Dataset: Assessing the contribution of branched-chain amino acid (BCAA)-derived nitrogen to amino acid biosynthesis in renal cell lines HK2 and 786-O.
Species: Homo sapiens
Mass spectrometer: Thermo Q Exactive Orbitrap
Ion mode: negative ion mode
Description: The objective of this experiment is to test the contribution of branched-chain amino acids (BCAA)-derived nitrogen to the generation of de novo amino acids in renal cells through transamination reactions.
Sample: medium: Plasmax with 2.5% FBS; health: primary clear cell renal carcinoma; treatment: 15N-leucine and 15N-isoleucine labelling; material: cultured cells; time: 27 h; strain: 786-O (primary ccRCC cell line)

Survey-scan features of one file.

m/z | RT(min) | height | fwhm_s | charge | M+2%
142.917 | 5.44 | 3.1e5 | 9 | - | -
272.921 | 5.44 | 5.1e4 | 41 | - | -
167.851 | 5.46 | 7.1e5 | 12 | - | -
116.071 | 5.46 | 4.1e5 | 5 | - | -
124.121 | 5.46 | 1.9e5 | 5 | - | -
243.061 | 5.46 | 8.5e4 | 19 | - | -
266.740 | 5.46 | 6.0e4 | 29 | - | -
249.781 | 5.48 | 1.6e5 | 20 | - | -
160.849 | 5.48 | 9.5e4 | 28 | - | -
146.082 | 5.48 | 7.0e4 | 23 | - | -
251.779 | 5.50 | 9.4e4 | 20 | - | -
158.850 | 5.50 | 5.9e4 | 27 | - | -
224.762 | 5.52 | 3.2e5 | 22 | - | -
102.056 | 5.52 | 2.1e5 | 112 | - | -
220.766 | 5.52 | 1.8e5 | 22 | - | -
94.993 | 5.52 | 5.2e4 | 13 | - | -
121.029 | 5.54 | 6.8e5 | 15 | - | -
85.029 | 5.54 | 2.4e5 | 37 | - | -
377.982 | 5.54 | 5.1e4 | 35 | - | -
94.983 | 5.54 | 4.6e4 | 42 | - | -
260.779 | 5.57 | 1.1e5 | 19 | - | -
256.783 | 5.57 | 1.0e5 | 15 | - | -
247.783 | 5.57 | 9.2e4 | 17 | - | -
219.186 | 5.57 | 8.5e4 | 47 | - | -
134.973 | 5.57 | 4.6e4 | 175 | - | -
252.883 | 5.59 | 8.2e5 | 35 | - | -
140.919 | 5.59 | 5.3e5 | 24 | - | -
171.847 | 5.59 | 3.9e5 | 19 | - | -
330.860 | 5.59 | 3.5e5 | 35 | - | -
95.980 | 5.59 | 3.2e5 | 12 | - | -
258.781 | 5.59 | 2.0e5 | 18 | - | -
300.008 | 5.59 | 1.4e5 | 24 | - | -
219.163 | 5.59 | 9.0e4 | 100 | - | -
260.979 | 5.59 | 8.3e4 | 17 | - | -
226.760 | 5.59 | 6.4e4 | 23 | - | -
222.914 | 5.59 | 5.3e4 | 36 | - | -
94.977 | 5.59 | 5.1e4 | 26 | - | -
138.019 | 5.61 | 6.6e5 | 15 | - | -
222.764 | 5.61 | 3.8e5 | 22 | - | -
332.858 | 5.61 | 3.5e5 | 37 | 1 | -
258.981 | 5.61 | 8.9e4 | 14 | - | -
268.739 | 5.61 | 6.2e4 | 33 | - | -
78.919 | 5.63 | 7.5e5 | 9 | - | -
182.824 | 5.65 | 1.5e5 | 19 | - | -
254.881 | 5.67 | 8.5e5 | 35 | - | -
76.970 | 5.67 | 2.4e5 | 9 | - | -
302.006 | 5.67 | 1.4e5 | 26 | - | -
255.881 | 5.67 | 8.5e4 | 28 | - | -
221.149 | 5.67 | 8.2e4 | 221 | - | -
180.826 | 5.67 | 7.1e4 | 20 | - | -
267.747 | 5.67 | 6.8e4 | 18 | - | -
331.860 | 5.67 | 6.7e4 | 22 | - | -
255.132 | 5.67 | 6.4e4 | 13 | - | -
269.745 | 5.67 | 5.5e4 | 18 | - | -
314.848 | 5.67 | 5.4e4 | 27 | - | -
219.206 | 5.67 | 5.4e4 | 74 | - | -
410.835 | 5.67 | 5.3e4 | 21 | - | -
200.053 | 5.67 | 5.3e4 | 20 | - | -
121.029 | 5.69 | 7.1e5 | 10 | - | -
78.919 | 5.69 | 6.9e5 | 5 | - | -
142.917 | 5.69 | 5.9e5 | 20 | - | -
163.896 | 5.69 | 3.4e5 | 24 | 1 | 98
216.829 | 5.69 | 1.6e5 | 14 | - | -
290.036 | 5.69 | 1.3e5 | 15 | - | -
253.883 | 5.69 | 8.4e4 | 24 | - | -
184.822 | 5.69 | 7.8e4 | 19 | - | -
256.878 | 5.69 | 6.3e4 | 18 | - | -
117.068 | 5.72 | 3.1e5 | 17 | 1 | -
125.125 | 5.72 | 2.9e5 | 9 | - | -
132.867 | 5.72 | 1.7e5 | 4 | - | -
298.086 | 5.72 | 1.5e5 | 15 | - | -
164.114 | 5.72 | 9.3e4 | 15 | - | -
183.081 | 5.72 | 9.0e4 | 6 | - | -
263.182 | 5.74 | 1.3e5 | 14 | - | -
208.104 | 5.74 | 6.2e4 | 18 | - | -
127.897 | 5.76 | 2.6e5 | 18 | - | -
223.797 | 5.76 | 2.4e5 | 13 | - | -
152.035 | 5.76 | 2.2e5 | 166 | 1 | -
221.800 | 5.76 | 2.0e5 | 11 | - | -
271.232 | 5.76 | 1.0e5 | 11 | - | -
117.068 | 5.78 | 3.1e5 | 14 | - | -
85.029 | 5.78 | 2.0e5 | 13 | - | -
225.795 | 5.78 | 1.4e5 | 11 | - | -
176.817 | 5.82 | 2.9e5 | 19 | - | -
90.971 | 5.82 | 2.6e5 | 162 | - | -
135.029 | 5.84 | 7.1e5 | 13 | - | -
178.814 | 5.84 | 4.6e5 | 18 | - | -
182.080 | 5.84 | 2.5e5 | 10 | - | -
180.812 | 5.84 | 2.0e5 | 20 | - | -
123.115 | 5.84 | 2.0e5 | 23 | - | -
136.877 | 5.84 | 1.7e5 | 14 | - | -
174.029 | 5.84 | 1.2e5 | 11 | - | -
140.872 | 5.84 | 5.4e4 | 14 | - | -
213.783 | 5.86 | 1.8e5 | 13 | - | -
215.781 | 5.86 | 1.1e5 | 13 | - | -
246.897 | 5.86 | 8.3e4 | 11 | - | -
184.077 | 5.86 | 8.0e4 | 11 | - | -
286.890 | 5.86 | 6.4e4 | 10 | - | -
216.780 | 5.86 | 5.5e4 | 14 | - | -
214.782 | 5.86 | 4.9e4 | 13 | - | -
138.875 | 5.89 | 1.5e5 | 15 | - | -
180.925 | 5.89 | 9.9e4 | 13 | - | -
94.925 | 5.91 | 3.1e5 | 6 | - | -
78.919 | 5.91 | 2.5e5 | 20 | - | -
211.785 | 5.91 | 7.7e4 | 15 | - | -
195.810 | 5.91 | 7.3e4 | 20 | - | -
238.884 | 5.91 | 5.7e4 | 8 | - | -
240.881 | 5.91 | 5.5e4 | 9 | - | -
174.828 | 5.91 | 4.7e4 | 6 | - | -
119.947 | 5.93 | 2.2e5 | 16 | - | -
121.944 | 5.93 | 8.7e4 | 16 | - | -
198.892 | 5.93 | 5.7e4 | 10 | - | -
92.928 | 5.95 | 6.7e5 | 8 | - | -
114.056 | 5.95 | 5.4e5 | 5 | - | -
94.993 | 5.95 | 5.3e4 | 14 | - | -
173.828 | 5.97 | 5.2e5 | 31 | - | -
219.185 | 5.97 | 8.0e4 | 8 | - | -
121.029 | 5.99 | 7.0e5 | 47 | - | -
346.878 | 5.99 | 2.1e5 | 20 | 1 | 56
115.053 | 5.99 | 1.0e5 | 5 | - | -
154.036 | 6.01 | 2.2e5 | 15 | - | -
114.936 | 6.01 | 1.2e5 | 57 | - | -
172.842 | 6.01 | 9.5e4 | 19 | - | -
174.839 | 6.01 | 8.9e4 | 25 | - | -
153.868 | 6.01 | 8.0e4 | 38 | - | -
151.060 | 6.01 | 7.3e4 | 14 | - | -
175.825 | 6.01 | 6.4e4 | 23 | - | -
250.834 | 6.01 | 6.0e4 | 10 | - | -
442.865 | 6.01 | 4.6e4 | 14 | - | -
135.029 | 6.03 | 7.9e5 | 4 | - | -
100.985 | 6.03 | 6.8e5 | 14 | - | -
208.944 | 6.03 | 5.8e4 | 8 | - | -
176.825 | 6.03 | 4.8e4 | 15 | - | -
168.835 | 6.05 | 3.1e5 | 40 | - | -
174.828 | 6.05 | 1.1e5 | 26 | - | -
365.887 | 6.05 | 9.9e4 | 20 | - | -
367.885 | 6.05 | 5.8e4 | 11 | - | -
127.026 | 6.05 | 5.1e4 | 24 | - | -
187.037 | 6.07 | 8.4e5 | 18 | 1 | 34
268.900 | 6.07 | 5.5e5 | 46 | - | -
208.923 | 6.07 | 8.1e4 | 9 | - | -
219.163 | 6.07 | 7.7e4 | 9 | - | -
130.957 | 6.09 | 5.4e5 | 10 | - | -
170.832 | 6.09 | 4.5e5 | 43 | - | -
115.059 | 6.12 | 3.2e5 | 6 | - | -
172.829 | 6.12 | 2.4e5 | 40 | - | -
255.034 | 6.14 | 1.4e5 | 23 | - | -
333.011 | 6.14 | 9.0e4 | 14 | - | -
411.088 | 6.14 | 8.3e4 | 15 | - | -
215.055 | 6.14 | 6.4e4 | 26 | - | -
138.019 | 6.16 | 5.7e5 | 11 | - | -
256.058 | 6.16 | 3.1e5 | 43 | - | -
270.897 | 6.16 | 2.6e5 | 46 | - | -
191.019 | 6.16 | 7.1e4 | 21 | - | -
201.076 | 6.16 | 6.6e4 | 28 | - | -
118.951 | 6.18 | 9.8e4 | 47 | - | -
258.055 | 6.18 | 9.6e4 | 34 | - | -
209.937 | 6.18 | 5.9e4 | 13 | - | -
114.051 | 6.18 | 5.7e4 | 14 | - | -
149.045 | 6.18 | 5.7e4 | 11 | - | -
161.045 | 6.20 | 7.3e4 | 41 | - | -
240.063 | 6.20 | 5.7e4 | 19 | - | -
141.923 | 6.22 | 2.3e5 | 24 | - | -
294.178 | 6.22 | 1.4e5 | 35 | - | -
125.900 | 6.22 | 8.7e4 | 9 | - | -
227.128 | 6.22 | 7.3e4 | 33 | - | -
76.959 | 6.22 | 7.0e4 | 34 | - | -
130.957 | 6.24 | 6.6e5 | 16 | - | -
132.954 | 6.24 | 2.8e5 | 34 | - | -
446.669 | 6.24 | 1.0e5 | 34 | - | -
269.900 | 6.24 | 9.6e4 | 43 | - | -
342.732 | 6.24 | 5.2e4 | 30 | - | -
244.118 | 6.26 | 8.1e4 | 30 | - | -
421.929 | 6.26 | 6.9e4 | 19 | - | -
341.869 | 6.26 | 5.8e4 | 6 | - | -
155.865 | 6.26 | 5.6e4 | 24 | - | -
131.956 | 6.26 | 4.9e4 | 24 | - | -
103.999 | 6.28 | 4.9e5 | 270 | - | -
417.179 | 6.28 | 1.6e5 | 36 | - | -
419.175 | 6.28 | 6.0e4 | 34 | - | -
132.862 | 6.28 | 6.0e4 | 25 | - | -
386.181 | 6.28 | 5.5e4 | 38 | - | -
390.708 | 6.28 | 5.3e4 | 7 | - | -
163.024 | 6.28 | 5.0e4 | 23 | - | -
132.873 | 6.28 | 4.8e4 | 26 | - | -
212.023 | 6.30 | 4.0e5 | 33 | 1 | -
138.860 | 6.30 | 3.9e5 | 54 | - | -
137.891 | 6.30 | 1.7e5 | 41 | - | -
140.071 | 6.30 | 9.0e4 | 43 | - | -
238.127 | 6.32 | 4.8e5 | 35 | - | -
141.923 | 6.32 | 2.6e5 | 69 | - | -
324.761 | 6.32 | 1.5e5 | 34 | - | -
330.164 | 6.32 | 6.0e4 | 16 | - | -
176.843 | 6.32 | 5.7e4 | 26 | - | -
178.842 | 6.32 | 4.9e4 | 8 | - | -
152.871 | 6.34 | 3.2e5 | 39 | - | -
154.868 | 6.34 | 2.4e5 | 35 | - | -
242.103 | 6.34 | 1.6e5 | 34 | - | -
382.720 | 6.34 | 8.1e4 | 23 | - | -
147.029 | 6.34 | 6.9e4 | 30 | - | -
96.974 | 6.34 | 4.8e4 | 8 | - | -
328.756 | 6.37 | 2.7e5 | 33 | - | -
96.978 | 6.37 | 1.3e5 | 13 | - | -
330.155 | 6.37 | 8.8e4 | 34 | - | -
223.108 | 6.37 | 7.2e4 | 38 | - | -
125.900 | 6.37 | 6.9e4 | 5 | - | -
261.054 | 6.37 | 5.2e4 | 20 | - | -
418.182 | 6.37 | 4.6e4 | 28 | - | -
331.149 | 6.39 | 1.5e5 | 34 | - | -
558.592 | 6.39 | 6.9e4 | 35 | - | -
440.678 | 6.39 | 6.3e4 | 18 | - | -
331.983 | 6.39 | 4.9e4 | 14 | - | -
135.894 | 6.41 | 5.0e5 | 49 | - | -
384.717 | 6.41 | 1.6e5 | 34 | - | -
233.102 | 6.41 | 9.2e4 | 36 | - | -
174.828 | 6.41 | 7.2e4 | 14 | - | -
316.139 | 6.41 | 6.9e4 | 29 | - | -
145.028 | 6.41 | 5.5e4 | 24 | - | -
329.151 | 6.43 | 4.6e5 | 33 | - | -
326.759 | 6.43 | 3.0e5 | 35 | - | -
189.076 | 6.43 | 1.2e5 | 34 | - | -
159.066 | 6.43 | 7.2e4 | 26 | - | -
162.040 | 6.43 | 5.2e4 | 24 | - | -
399.828 | 6.43 | 4.7e4 | 11 | - | -
112.017 | 6.45 | 2.4e5 | 11 | - | -
330.753 | 6.45 | 1.4e5 | 30 | - | -
238.108 | 6.45 | 8.8e4 | 152 | - | -
226.108 | 6.45 | 8.2e4 | 33 | - | -
347.137 | 6.45 | 6.4e4 | 34 | - | -
125.900 | 6.45 | 6.4e4 | 13 | - | -
307.165 | 6.45 | 5.4e4 | 30 | - | -
208.919 | 6.45 | 5.3e4 | 16 | - | -
180.859 | 6.45 | 4.7e4 | 16 | - | -
111.020 | 6.47 | 8.5e5 | 16 | - | -
188.092 | 6.47 | 7.7e5 | 28 | 1 | -
386.714 | 6.47 | 1.7e5 | 35 | - | -
204.087 | 6.47 | 1.4e5 | 25 | - | -
260.128 | 6.47 | 1.1e5 | 31 | - | -
388.711 | 6.47 | 1.1e5 | 33 | - | -
156.066 | 6.47 | 8.8e4 | 24 | - | -
177.033 | 6.47 | 8.7e4 | 29 | - | -
224.069 | 6.47 | 7.2e4 | 19 | - | -
328.167 | 6.49 | 1.8e5 | 34 | - | -
208.942 | 6.49 | 1.4e5 | 18 | - | -
560.590 | 6.49 | 1.4e5 | 26 | - | -
170.082 | 6.49 | 1.2e5 | 36 | - | -
76.970 | 6.49 | 1.2e5 | 6 | - | -
288.915 | 6.49 | 1.1e5 | 16 | - | -
215.092 | 6.49 | 6.2e4 | 15 | - | -
172.014 | 6.49 | 5.5e4 | 9 | - | -
236.104 | 6.49 | 5.3e4 | 26 | - | -
274.791 | 6.49 | 4.7e4 | 29 | - | -
138.889 | 6.49 | 4.7e4 | 28 | - | -
91.022 | 6.51 | 8.3e5 | 11 | - | -
197.807 | 6.51 | 2.7e5 | 7 | - | -
290.905 | 6.51 | 2.2e5 | 23 | - | -
162.838 | 6.51 | 2.2e5 | 5 | - | -
160.841 | 6.51 | 2.0e5 | 6 | - | -
195.810 | 6.51 | 1.9e5 | 6 | - | -
502.631 | 6.51 | 1.8e5 | 24 | - | -
500.634 | 6.51 | 1.3e5 | 26 | - | -
210.920 | 6.51 | 7.8e4 | 16 | - | -
96.959 | 6.51 | 7.6e4 | 18 | - | -
290.912 | 6.51 | 6.5e4 | 15 | - | -
448.666 | 6.51 | 6.4e4 | 11 | - | -
498.636 | 6.51 | 6.0e4 | 16 | - | -
87.045 | 6.53 | 7.7e5 | 15 | - | -
270.797 | 6.53 | 4.9e5 | 40 | - | -
444.673 | 6.53 | 1.7e5 | 30 | - | -
442.676 | 6.53 | 1.6e5 | 30 | - | -
504.628 | 6.53 | 1.5e5 | 18 | - | -
239.003 | 6.53 | 1.5e5 | 32 | - | -
316.901 | 6.53 | 1.1e5 | 42 | - | -
162.842 | 6.53 | 9.8e4 | 11 | - | -
618.547 | 6.53 | 8.5e4 | 9 | - | -
146.045 | 6.53 | 7.6e4 | 29 | - | -
506.624 | 6.53 | 7.4e4 | 23 | - | -
152.029 | 6.53 | 6.7e4 | 14 | - | -
620.544 | 6.53 | 6.6e4 | 13 | - | -
284.774 | 6.53 | 6.4e4 | 35 | - | -
397.197 | 6.53 | 6.1e4 | 5 | - | -
676.506 | 6.53 | 5.3e4 | 6 | - | -
212.928 | 6.55 | 6.6e5 | 20 | - | -
154.947 | 6.55 | 4.9e5 | 32 | - | -
266.803 | 6.55 | 4.1e5 | 39 | - | -
234.921 | 6.55 | 2.4e5 | 29 | - | -
210.841 | 6.55 | 2.4e5 | 42 | - | -
272.794 | 6.55 | 2.1e5 | 36 | - | -
150.032 | 6.55 | 2.0e5 | 11 | - | -
140.010 | 6.55 | 1.8e5 | 13 | - | -
183.015 | 6.55 | 1.7e5 | 13 | - | -
562.586 | 6.55 | 1.7e5 | 13 | - | -
207.978 | 6.55 | 1.5e5 | 9 | - | -
174.954 | 6.55 | 1.5e5 | 27 | - | -
441.871 | 6.55 | 1.1e5 | 20 | - | -
389.888 | 6.55 | 1.1e5 | 16 | - | -
484.878 | 6.55 | 9.9e4 | 13 | - | -
136.033 | 6.55 | 9.7e4 | 42 | - | -
564.584 | 6.55 | 9.6e4 | 13 | - | -
136.877 | 6.55 | 8.3e4 | 15 | - | -
316.980 | 6.55 | 7.0e4 | 20 | - | -
260.786 | 6.55 | 6.4e4 | 18 | - | -
170.101 | 6.55 | 5.7e4 | 13 | - | -
566.580 | 6.55 | 5.6e4 | 6 | - | -
518.605 | 6.55 | 4.7e4 | 13 | - | -
622.541 | 6.55 | 4.6e4 | 7 | - | -
364.888 | 6.58 | 6.7e5 | 16 | 1 | 52
234.930 | 6.58 | 4.1e5 | 42 | - | -
390.885 | 6.58 | 3.9e5 | 23 | 1 | 44
289.907 | 6.58 | 3.5e5 | 23 | - | -
215.041 | 6.58 | 3.4e5 | 13 | - | -
335.901 | 6.58 | 3.2e5 | 28 | - | -
380.904 | 6.58 | 3.1e5 | 23 | 1 | 15
396.864 | 6.58 | 2.6e5 | 18 | - | -
310.901 | 6.58 | 2.3e5 | 45 | 1 | 13
132.886 | 6.58 | 2.3e5 | 6 | - | -
315.904 | 6.58 | 2.0e5 | 43 | - | -
439.875 | 6.58 | 1.5e5 | 23 | - | -
306.076 | 6.58 | 1.4e5 | 16 | - | -
442.866 | 6.58 | 1.2e5 | 15 | - | -
518.848 | 6.58 | 1.2e5 | 15 | 1 | -
474.841 | 6.58 | 1.2e5 | 11 | 1 | -
251.018 | 6.58 | 1.1e5 | 14 | - | -
164.839 | 6.58 | 9.6e4 | 13 | - | -
235.930 | 6.58 | 9.4e4 | 37 | - | -
205.074 | 6.58 | 9.1e4 | 16 | - | -
262.783 | 6.58 | 8.0e4 | 22 | - | -
252.923 | 6.58 | 7.0e4 | 10 | - | -
563.856 | 6.58 | 5.6e4 | 9 | - | -
483.881 | 6.58 | 5.2e4 | 10 | - | -
155.946 | 6.58 | 4.8e4 | 13 | - | -
268.800 | 6.60 | 6.8e5 | 40 | - | -
174.946 | 6.60 | 4.3e5 | 22 | - | -
233.923 | 6.60 | 4.2e5 | 25 | - | -
132.946 | 6.60 | 3.7e5 | 16 | - | -
414.875 | 6.60 | 3.0e5 | 16 | 1 | 17
236.927 | 6.60 | 2.0e5 | 42 | - | -
173.957 | 6.60 | 2.0e5 | 23 | - | -
379.908 | 6.60 | 1.5e5 | 25 | - | -
469.002 | 6.60 | 1.0e5 | 10 | - | -
458.881 | 6.60 | 8.9e4 | 13 | - | -
370.868 | 6.60 | 8.8e4 | 24 | - | -
517.851 | 6.60 | 7.2e4 | 14 | - | -
395.867 | 6.60 | 6.6e4 | 17 | - | -
398.860 | 6.60 | 5.5e4 | 9 | - | -
361.973 | 6.60 | 5.3e4 | 6 | - | -
444.862 | 6.60 | 4.9e4 | 14 | - | -
169.097 | 6.62 | 6.2e5 | 23 | - | -
128.892 | 6.62 | 5.7e5 | 37 | 1 | 109
152.883 | 6.62 | 4.2e5 | 25 | - | -
150.886 | 6.62 | 3.5e5 | 29 | - | -
248.053 | 6.62 | 3.4e5 | 56 | - | -
440.871 | 6.62 | 3.4e5 | 19 | - | -
208.845 | 6.62 | 2.0e5 | 24 | - | -
154.880 | 6.62 | 1.3e5 | 41 | - | -
134.943 | 6.62 | 1.3e5 | 27 | - | -
233.933 | 6.62 | 1.2e5 | 43 | - | -
358.911 | 6.62 | 8.3e4 | 26 | - | -
138.875 | 6.62 | 7.7e4 | 18 | - | -
264.780 | 6.62 | 7.4e4 | 9 | - | -
562.855 | 6.62 | 6.8e4 | 11 | - | -
318.060 | 6.62 | 5.9e4 | 11 | - | -
392.022 | 6.62 | 5.4e4 | 15 | - | -
134.883 | 6.62 | 4.8e4 | 15 | - | -
91.022 | 6.64 | 7.4e5 | 5 | - | -
311.911 | 6.64 | 6.6e5 | 44 | - | -
202.828 | 6.64 | 5.2e4 | 11 | - | -
251.944 | 6.66 | 2.8e5 | 41 | - | -
406.901 | 6.66 | 1.8e5 | 36 | - | -
357.914 | 6.66 | 7.7e4 | 20 | - | -
397.863 | 6.66 | 6.9e4 | 14 | - | -
255.937 | 6.66 | 6.2e4 | 11 | - | -
196.064 | 6.68 | 1.6e5 | 43 | - | -
212.838 | 6.68 | 1.1e5 | 48 | - | -
510.875 | 6.68 | 6.2e4 | 19 | - | -
413.878 | 6.68 | 6.1e4 | 16 | - | -
328.924 | 6.68 | 5.9e4 | 32 | - | -
242.960 | 6.68 | 5.8e4 | 32 | - | -
363.971 | 6.68 | 5.4e4 | 45 | - | -
313.907 | 6.70 | 6.7e5 | 43 | - | -
144.869 | 6.70 | 4.2e5 | 36 | - | -
356.914 | 6.70 | 1.8e5 | 34 | - | -
148.863 | 6.70 | 1.5e5 | 34 | - | -
96.972 | 6.70 | 1.2e5 | 29 | - | -
78.959 | 6.70 | 7.8e4 | 20 | - | -
254.938 | 6.72 | 4.8e5 | 41 | - | -
302.927 | 6.72 | 1.2e5 | 32 | - | -
301.931 | 6.72 | 6.2e4 | 22 | - | -
457.885 | 6.72 | 4.7e4 | 18 | - | -
146.866 | 6.74 | 4.5e5 | 34 | - | -
434.891 | 6.74 | 1.5e5 | 36 | 1 | 43
334.911 | 6.74 | 1.3e5 | 36 | - | -
260.917 | 6.74 | 1.0e5 | 36 | - | -
355.918 | 6.74 | 9.9e4 | 38 | - | -
204.824 | 6.74 | 6.4e4 | 26 | - | -
329.922 | 6.77 | 7.5e5 | 39 | - | -
98.974 | 6.77 | 1.5e5 | 14 | - | -
247.060 | 6.77 | 7.7e4 | 37 | - | -
433.895 | 6.77 | 7.6e4 | 37 | - | -
278.937 | 6.77 | 7.1e4 | 17 | - | -
